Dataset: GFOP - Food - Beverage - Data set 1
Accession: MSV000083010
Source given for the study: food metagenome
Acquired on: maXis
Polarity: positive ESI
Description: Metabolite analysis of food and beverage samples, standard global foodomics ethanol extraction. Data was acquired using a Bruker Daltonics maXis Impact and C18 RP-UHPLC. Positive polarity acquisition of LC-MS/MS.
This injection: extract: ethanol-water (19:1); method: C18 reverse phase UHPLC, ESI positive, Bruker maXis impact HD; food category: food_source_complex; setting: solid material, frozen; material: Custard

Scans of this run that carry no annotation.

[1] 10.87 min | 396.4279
strong (>30%): 396.427
medium (5-30%): 144.141
weak (<5%): 88.079 130.162 145.144 161.136 172.174 200.204 284.299 285.303

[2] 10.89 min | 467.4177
strong (>30%): 467.418
medium (5-30%): 85.103 95.087 242.289 268.302

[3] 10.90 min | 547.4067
strong (>30%): 547.406
medium (5-30%): 243.164 265.146 409.339 437.371 438.372 459.353
weak (<5%): 71.051 95.088 97.104 99.083 121.104 123.120 135.118 149.136 244.167 245.167 247.244 265.257 266.149 271.200 410.343 411.347 431.321 432.325 439.375 460.356 545.412

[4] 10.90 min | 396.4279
strong (>30%): 396.428
medium (5-30%): 144.141
weak (<5%): 88.078 102.093 145.145 270.321

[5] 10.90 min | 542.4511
strong (>30%): 243.165 409.339 437.371
medium (5-30%): 71.087 95.088 99.083 135.120 244.167 247.245 265.146 265.259 297.210 355.292 410.343 438.376
weak (<5%): 83.087 93.072 109.103 121.103 149.132 151.155 153.128 165.169 266.265 271.194 381.306 411.350 459.353

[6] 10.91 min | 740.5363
strong (>30%): 599.515 600.518
medium (5-30%): 263.241 264.275 306.286 337.282 597.495 601.522 737.476 737.805
weak (<5%): 95.086 123.120 133.104 546.541 738.139

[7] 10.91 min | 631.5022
strong (>30%): 631.500
medium (5-30%): 229.193 293.212 321.242 327.261 339.301 349.246 355.290 383.325 439.385 440.398 629.489
weak (<5%): 127.110 132.106 319.229 340.304 381.311 545.431

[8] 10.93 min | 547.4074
strong (>30%): 547.407
medium (5-30%): 243.164 265.147 409.336 437.371 438.374 459.352
weak (<5%): 95.088 99.082 163.154 211.212 229.182 244.170 257.221 264.269 265.258 271.199 272.195 297.214 313.278 319.193 410.341 431.327 439.376 460.359 465.405 507.415 545.414

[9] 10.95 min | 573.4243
strong (>30%): 573.424
medium (5-30%): 127.114 271.196 272.200 293.178 407.325 429.305 463.388 464.390 485.372
weak (<5%): 95.088 229.179 263.242 303.238 313.284 339.289 381.306 407.286 408.330 411.363 486.368 491.420 493.435 507.411

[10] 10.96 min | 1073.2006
strong (>30%): 1073.201
medium (5-30%): 307.269 309.285 310.289
weak (<5%): 89.061 133.089 177.115 265.257 308.270 331.183 351.295 353.309 437.247 481.273 525.297 569.327 613.347 657.378 985.148 985.650 993.649 994.160 994.656 1050.687 1062.214 1070.223 1070.724 1071.227

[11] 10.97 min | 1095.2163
strong (>30%): 309.285 1095.214
medium (5-30%): 307.269 310.289
weak (<5%): 89.062 133.088 177.116 308.273 311.292 393.218 437.247 481.268 525.303 569.329 613.358 613.442 657.380 1006.655 1007.164 1007.659 1008.159 1008.666 1015.668 1016.162 1016.670 1092.241 1092.740 1093.242

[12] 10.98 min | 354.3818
strong (>30%): 354.381
medium (5-30%): 284.300 336.370
weak (<5%): 88.077 102.093 112.114 266.285 298.315 337.377
